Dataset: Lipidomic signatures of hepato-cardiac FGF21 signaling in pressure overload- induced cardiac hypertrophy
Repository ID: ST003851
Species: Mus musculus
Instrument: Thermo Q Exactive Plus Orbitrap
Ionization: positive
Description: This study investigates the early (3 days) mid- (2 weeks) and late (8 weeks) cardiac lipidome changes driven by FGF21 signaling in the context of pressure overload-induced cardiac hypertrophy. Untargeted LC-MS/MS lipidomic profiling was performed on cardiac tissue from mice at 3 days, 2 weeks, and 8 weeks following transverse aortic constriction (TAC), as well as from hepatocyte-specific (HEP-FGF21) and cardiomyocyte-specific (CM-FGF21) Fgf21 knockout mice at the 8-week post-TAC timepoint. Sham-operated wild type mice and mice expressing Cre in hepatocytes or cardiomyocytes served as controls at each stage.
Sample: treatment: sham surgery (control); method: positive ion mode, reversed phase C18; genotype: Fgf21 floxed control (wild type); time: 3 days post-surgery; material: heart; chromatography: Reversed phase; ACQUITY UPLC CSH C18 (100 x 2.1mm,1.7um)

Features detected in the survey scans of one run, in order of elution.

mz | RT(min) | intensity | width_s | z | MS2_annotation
1014.8480 | 15.69 | 2.2e6 | 8 | 1 |
577.5186 | 15.69 | 2.2e6 | 10 | 1 |
996.8001 | 15.72 | 2.7e7 | 6 | 1 | C65H106NO6+
884.7698 | 15.72 | 1.4e7 | 8 | 1 |
964.8305 | 15.72 | 9.5e6 | 12 | 1 |
992.8611 | 15.72 | 8.2e6 | 12 | 1 |
996.7761 | 15.72 | 5.2e6 | 6 | 1 |
1007.8816 | 15.72 | 3.6e6 | 8 | - |
908.7693 | 15.72 | 3.5e6 | 14 | 1 | TG 55:7, C58H98O6 [M+NH4]+
1024.8307 | 15.72 | 2.1e6 | 12 | 1 |
794.7227 | 15.76 | 1.3e8 | 8 | 1 |
922.7816 | 15.76 | 1.2e8 | 14 | 1 | TG 56:7, C59H100O6 [M+NH4]+
949.8025 | 15.76 | 5.3e7 | 6 | 1 |
923.7668 | 15.76 | 3.2e7 | 12 | - |
922.7647 | 15.76 | 3.0e7 | 8 | - |
768.7076 | 15.76 | 1.9e7 | 8 | 1 |
949.7808 | 15.76 | 1.4e7 | 6 | 1 |
896.7498 | 15.76 | 1.4e7 | 10 | - |
836.7697 | 15.76 | 8.4e6 | 12 | 1 |
925.7717 | 15.76 | 2.2e6 | 10 | - |
820.7376 | 15.79 | 4.4e8 | 8 | 1 | TG 48:2, C51H94O6 [M+NH4]+
916.8310 | 15.79 | 3.2e7 | 8 | 1 |
888.7998 | 15.79 | 2.5e7 | 6 | 1 |
890.8157 | 15.79 | 2.3e7 | 8 | 1 |
862.7851 | 15.79 | 1.8e7 | 8 | 1 |
930.8466 | 15.79 | 1.2e7 | 6 | 1 |
904.8316 | 15.79 | 9.3e6 | 8 | 1 |
934.7849 | 15.79 | 5.2e6 | 8 | 1 |
888.7806 | 15.79 | 4.0e6 | 6 | 1 |
851.7093 | 15.79 | 4.0e6 | 6 | - |
861.7632 | 15.79 | 2.9e6 | 12 | - |
549.4872 | 15.79 | 2.9e6 | 8 | - | C35H65O4+
903.8191 | 15.79 | 2.5e6 | 8 | - |
930.8217 | 15.79 | 2.2e6 | 12 | 1 |
846.7502 | 15.82 | 6.9e8 | 6 | 1 | TG 50:3, C53H96O6 [M+NH4]+
999.8187 | 15.82 | 6.8e6 | 18 | - |
575.5028 | 15.82 | 5.4e6 | 10 | 1 | C37H67O4+
573.4869 | 15.82 | 4.2e6 | 8 | - |
877.7251 | 15.82 | 3.9e6 | 8 | 1 |
872.7660 | 15.85 | 1.3e9 | 8 | 1 |
898.7782 | 15.85 | 1.3e9 | 8 | 1 | TG 54:5, C57H100O6 [M+NH4]+
968.8622 | 15.85 | 4.4e7 | 8 | 1 |
942.8464 | 15.85 | 3.9e7 | 8 | 1 |
914.8151 | 15.85 | 3.2e7 | 8 | 1 |
940.8317 | 15.85 | 2.8e7 | 8 | 1 |
982.8780 | 15.85 | 1.6e7 | 6 | 1 |
956.8621 | 15.85 | 1.5e7 | 8 | 1 |
968.8364 | 15.85 | 9.3e6 | 6 | 1 |
913.7943 | 15.85 | 8.5e6 | 8 | 1 |
939.8133 | 15.85 | 7.9e6 | 8 | 1 |
928.8310 | 15.85 | 5.6e6 | 8 | - |
954.8467 | 15.85 | 5.4e6 | 8 | 1 |
903.7391 | 15.85 | 5.0e6 | 8 | 1 |
855.7432 | 15.85 | 4.3e6 | 8 | 1 |
881.7592 | 15.85 | 3.3e6 | 6 | 1 |
186.0577 | 15.85 | 3.0e6 | 8 | - |
982.8509 | 15.85 | 2.7e6 | 10 | 1 |
922.7835 | 15.89 | 2.0e8 | 6 | 1 |
896.7694 | 15.89 | 1.2e8 | 6 | 1 | TG 54:6, C57H98O6 [M+NH4]+
923.7670 | 15.89 | 2.4e7 | 8 | 1 |
896.7514 | 15.89 | 1.9e7 | 8 | 1 |
948.7760 | 15.89 | 1.6e7 | 12 | 1 |
992.8617 | 15.89 | 1.3e7 | 6 | 1 |
964.8315 | 15.89 | 9.0e6 | 6 | 1 | C62H110NO6+
938.8164 | 15.89 | 5.7e6 | 6 | - |
1006.8782 | 15.89 | 5.5e6 | 6 | - |
980.8624 | 15.89 | 4.2e6 | 6 | - |
927.7401 | 15.89 | 2.4e6 | 16 | 1 |
948.7970 | 15.92 | 1.1e8 | 8 | 1 |
974.8152 | 15.92 | 4.4e7 | 8 | 1 |
808.7389 | 15.92 | 8.1e6 | 8 | 1 |
974.7910 | 15.92 | 7.8e6 | 10 | 1 |
990.8470 | 15.92 | 7.1e6 | 8 | 1 |
1018.8785 | 15.92 | 6.9e6 | 8 | 1 |
1032.8939 | 15.92 | 3.9e6 | 12 | 1 |
1016.8630 | 15.92 | 2.3e6 | 6 | - |
1044.8942 | 15.92 | 2.3e6 | 10 | 1 |
953.7552 | 15.92 | 2.1e6 | 10 | 1 |
860.7698 | 15.95 | 5.1e7 | 8 | 1 | TG 51:3, C54H98O6 [M+NH4]+
834.7545 | 15.95 | 3.1e7 | 8 | 1 | TG 49:2, C52H96O6 [M+NH4]+
877.8052 | 15.95 | 2.0e6 | 8 | - |
886.7856 | 15.99 | 4.3e7 | 8 | 1 |
912.8011 | 15.99 | 1.3e7 | 6 | 1 | TG 55:5, C58H102O6 [M+NH4]+
966.8469 | 15.99 | 9.8e6 | 12 | 1 |
994.8772 | 15.99 | 7.6e6 | 12 | 1 |
1008.8934 | 15.99 | 5.0e6 | 10 | 1 |
1000.8312 | 15.99 | 4.0e6 | 12 | 1 | TG 62:10, C65H106O6 [M+NH4]+
1021.8973 | 15.99 | 3.8e6 | 20 | - |
924.7966 | 16.02 | 9.6e7 | 14 | 1 |
950.8125 | 16.02 | 5.1e7 | 12 | 1 |
976.8281 | 16.02 | 2.0e7 | 12 | 1 | TG 60:8, C63H106O6 [M+NH4]+
925.7814 | 16.02 | 1.4e7 | 14 | - |
936.8002 | 16.02 | 4.1e6 | 14 | 1 | C60H106NO6+
976.8058 | 16.02 | 3.6e6 | 8 | 1 |
910.7851 | 16.02 | 2.5e6 | 22 | - | TG 55:6, C58H100O6 [M+NH4]+
1026.8470 | 16.02 | 2.3e6 | 8 | 1 |
929.7561 | 16.02 | 2.1e6 | 8 | 1 |
822.7536 | 16.06 | 3.9e8 | 6 | 1 | TG 48:1, C51H96O6 [M+NH4]+
796.7390 | 16.06 | 3.9e7 | 6 | 1 | TG 46:0, C49H94O6 [M+NH4]+
892.8311 | 16.06 | 2.2e7 | 6 | 1 |
